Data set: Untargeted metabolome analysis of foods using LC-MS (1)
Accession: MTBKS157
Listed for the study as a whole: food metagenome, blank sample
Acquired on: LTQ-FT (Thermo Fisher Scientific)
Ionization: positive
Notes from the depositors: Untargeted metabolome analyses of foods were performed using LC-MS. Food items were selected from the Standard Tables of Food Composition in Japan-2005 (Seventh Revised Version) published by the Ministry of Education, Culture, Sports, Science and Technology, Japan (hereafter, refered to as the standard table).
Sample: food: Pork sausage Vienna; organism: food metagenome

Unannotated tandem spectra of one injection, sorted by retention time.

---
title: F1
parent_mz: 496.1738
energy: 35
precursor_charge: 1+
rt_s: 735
mz: [365.233, 153.960]
height: [100, 10]

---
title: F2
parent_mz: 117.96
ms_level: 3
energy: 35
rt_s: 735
mz: [58.940]
height: [100]

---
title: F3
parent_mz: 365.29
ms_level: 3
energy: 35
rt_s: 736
mz: [350.461, 347.053, 329.382, 316.923, 307.135, 305.220, 203.065]
height: [17, 100, 5, 5, 15, 81, 75]

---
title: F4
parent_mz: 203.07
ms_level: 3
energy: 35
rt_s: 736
mz: [184.772, 142.833, 112.984, 104.193]
height: [94, 38, 72, 100]

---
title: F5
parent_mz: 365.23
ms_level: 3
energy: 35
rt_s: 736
mz: [203.051, 185.070]
height: [100, 60]

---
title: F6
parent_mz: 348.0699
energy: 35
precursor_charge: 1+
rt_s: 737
mz: [135.945, 119.015]
height: [100, 6]

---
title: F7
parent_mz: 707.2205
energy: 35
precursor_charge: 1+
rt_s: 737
mz: [668.997, 575.158, 425.139, 383.100, 365.193, 359.401]
height: [5, 4, 3, 4, 100, 3]

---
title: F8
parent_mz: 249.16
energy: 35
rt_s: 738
mz: [117.917]
height: [100]

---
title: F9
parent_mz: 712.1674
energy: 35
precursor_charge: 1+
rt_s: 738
mz: [370.133, 369.022, 365.155]
height: [39, 3, 100]

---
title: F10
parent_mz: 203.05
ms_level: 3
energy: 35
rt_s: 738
mz: [185.001, 143.055]
height: [53, 100]

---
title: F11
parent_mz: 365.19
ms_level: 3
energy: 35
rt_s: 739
mz: [347.173, 335.236, 305.096, 276.087, 245.078, 202.945, 185.046]
height: [85, 11, 100, 12, 18, 58, 48]

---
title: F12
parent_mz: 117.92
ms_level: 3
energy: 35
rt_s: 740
mz: [59.083]
height: [100]

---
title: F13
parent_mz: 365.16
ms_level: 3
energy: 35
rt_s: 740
mz: [347.521, 305.214, 203.010, 184.971]
height: [5, 24, 100, 26]

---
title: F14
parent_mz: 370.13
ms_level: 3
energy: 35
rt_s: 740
mz: [352.241, 272.170, 250.142, 238.062, 235.006, 158.008, 120.892, 118.946]
height: [3, 46, 75, 7, 100, 58, 6, 4]

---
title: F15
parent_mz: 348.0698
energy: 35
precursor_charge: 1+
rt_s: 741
mz: [135.937, 119.013]
height: [100, 5]

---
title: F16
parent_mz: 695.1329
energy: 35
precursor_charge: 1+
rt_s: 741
mz: [370.061, 348.070]
height: [7, 100]

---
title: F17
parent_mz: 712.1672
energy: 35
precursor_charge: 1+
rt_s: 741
mz: [370.160, 369.056, 365.142]
height: [55, 6, 100]

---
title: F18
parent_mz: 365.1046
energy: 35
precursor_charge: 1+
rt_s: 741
mz: [347.151, 305.177, 202.981, 184.935]
height: [26, 20, 100, 62]

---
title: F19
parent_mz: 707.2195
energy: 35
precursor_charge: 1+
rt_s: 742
mz: [365.154]
height: [100]

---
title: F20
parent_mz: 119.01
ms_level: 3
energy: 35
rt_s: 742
mz: [62.624]
height: [100]

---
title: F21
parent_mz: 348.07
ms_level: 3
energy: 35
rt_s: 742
mz: [136.020, 119.087]
height: [100, 4]

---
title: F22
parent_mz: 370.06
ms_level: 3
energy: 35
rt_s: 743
mz: [315.835, 272.064, 267.916, 250.105, 235.100, 157.934]
height: [5, 5, 10, 31, 36, 100]

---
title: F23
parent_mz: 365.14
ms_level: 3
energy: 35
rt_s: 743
mz: [347.250, 305.013, 203.105, 185.041, 142.726]
height: [13, 32, 100, 64, 4]

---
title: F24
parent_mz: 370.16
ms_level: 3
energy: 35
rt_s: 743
mz: [272.065, 258.183, 250.225, 235.039, 157.990, 120.938, 118.951]
height: [37, 4, 53, 100, 63, 8, 6]

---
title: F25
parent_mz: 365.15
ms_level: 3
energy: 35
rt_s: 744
mz: [347.056, 305.285, 222.008, 203.012, 184.815]
height: [100, 69, 8, 80, 25]

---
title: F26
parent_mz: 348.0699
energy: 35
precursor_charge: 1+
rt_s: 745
mz: [135.974, 118.921]
height: [100, 6]

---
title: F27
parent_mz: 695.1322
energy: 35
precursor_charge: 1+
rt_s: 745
mz: [370.120, 348.109]
height: [7, 100]

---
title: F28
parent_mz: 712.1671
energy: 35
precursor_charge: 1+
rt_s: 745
mz: [370.173, 369.108, 365.149]
height: [73, 5, 100]

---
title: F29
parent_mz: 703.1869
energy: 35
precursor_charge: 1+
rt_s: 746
mz: [685.180, 666.922, 605.097, 527.369, 365.223, 361.202]
height: [4, 5, 5, 7, 25, 100]

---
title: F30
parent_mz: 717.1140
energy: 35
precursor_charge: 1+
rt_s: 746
mz: [370.091, 369.190]
height: [100, 6]

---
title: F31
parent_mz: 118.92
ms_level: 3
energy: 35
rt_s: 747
mz: [113.050]
height: [100]

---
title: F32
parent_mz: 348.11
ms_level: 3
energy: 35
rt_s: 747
mz: [136.010, 119.023]
height: [100, 5]

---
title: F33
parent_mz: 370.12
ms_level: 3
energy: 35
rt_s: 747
mz: [250.422, 235.084, 216.756, 111.948]
height: [48, 63, 41, 100]

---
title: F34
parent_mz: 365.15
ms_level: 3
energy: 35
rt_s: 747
mz: [347.194, 308.110, 305.211, 245.100, 203.008, 185.029]
height: [20, 4, 79, 4, 100, 67]

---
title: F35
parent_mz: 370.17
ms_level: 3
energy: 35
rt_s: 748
mz: [272.341, 250.272, 238.091, 235.078, 158.032, 142.783, 120.795]
height: [16, 80, 6, 90, 100, 5, 8]

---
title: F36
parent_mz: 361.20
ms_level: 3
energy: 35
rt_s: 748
mz: [342.860, 198.992]
height: [3, 100]

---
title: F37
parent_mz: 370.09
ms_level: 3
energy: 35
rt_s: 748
mz: [272.131, 268.016, 256.938, 250.050, 235.025, 232.151, 192.941, 157.970, 142.781, 121.025]
height: [45, 4, 4, 76, 100, 3, 6, 57, 3, 4]

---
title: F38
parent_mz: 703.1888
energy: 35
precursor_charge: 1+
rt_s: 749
mz: [365.193, 361.096]
height: [23, 100]

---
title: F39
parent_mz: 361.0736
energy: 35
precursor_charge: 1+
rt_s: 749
mz: [301.112, 198.934, 185.029]
height: [3, 100, 5]

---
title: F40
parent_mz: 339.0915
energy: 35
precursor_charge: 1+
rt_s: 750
mz: [330.047, 322.100, 321.070, 305.002, 303.111, 297.262, 292.833, 282.235, 281.268, 231.963, 206.045, 203.134, 193.180, 192.065, 187.999, 185.000, 181.005, 176.975, 172.153, 170.205, 158.803, 140.993, 126.952]
height: [4, 25, 100, 4, 50, 6, 35, 10, 6, 3, 29, 5, 27, 20, 19, 7, 4, 69, 4, 12, 7, 15, 13]

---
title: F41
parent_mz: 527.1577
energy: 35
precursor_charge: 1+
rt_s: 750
mz: [509.240, 467.268, 366.215, 365.256, 347.122, 305.205]
height: [23, 36, 4, 100, 53, 4]

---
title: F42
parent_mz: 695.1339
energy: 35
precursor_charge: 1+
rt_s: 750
mz: [658.914, 441.110, 369.723, 348.120]
height: [4, 5, 4, 100]

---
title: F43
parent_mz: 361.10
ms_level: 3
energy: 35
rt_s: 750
mz: [198.999, 184.983]
height: [100, 17]

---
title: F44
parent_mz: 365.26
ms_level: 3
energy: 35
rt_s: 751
mz: [347.109, 335.381, 305.176, 275.181, 245.209, 203.072, 185.160]
height: [62, 16, 87, 25, 14, 100, 6]

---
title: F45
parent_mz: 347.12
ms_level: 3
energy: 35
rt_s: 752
mz: [184.941, 89.186]
height: [100, 9]

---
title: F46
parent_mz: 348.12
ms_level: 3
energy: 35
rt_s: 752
mz: [135.913, 119.070]
height: [100, 80]

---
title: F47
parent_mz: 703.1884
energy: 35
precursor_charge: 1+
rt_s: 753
mz: [685.240, 666.939, 365.175, 361.163]
height: [3, 4, 21, 100]

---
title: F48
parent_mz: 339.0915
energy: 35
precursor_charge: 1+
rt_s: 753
mz: [322.142, 321.122, 303.271, 294.930, 278.928, 270.888, 268.075, 250.946, 232.245, 226.164, 222.111, 218.858, 215.167, 210.154, 181.119, 180.105, 176.940, 141.062]
height: [42, 71, 23, 6, 6, 19, 6, 8, 5, 7, 24, 18, 5, 32, 16, 5, 100, 18]

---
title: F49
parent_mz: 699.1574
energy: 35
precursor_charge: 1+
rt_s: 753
mz: [361.106]
height: [100]

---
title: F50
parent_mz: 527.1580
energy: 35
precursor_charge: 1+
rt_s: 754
mz: [509.234, 468.227, 467.206, 366.314, 365.174, 347.212, 305.158]
height: [17, 4, 42, 3, 100, 50, 3]

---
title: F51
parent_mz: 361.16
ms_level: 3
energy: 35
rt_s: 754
mz: [343.005, 246.392, 198.920, 185.389]
height: [17, 6, 100, 16]
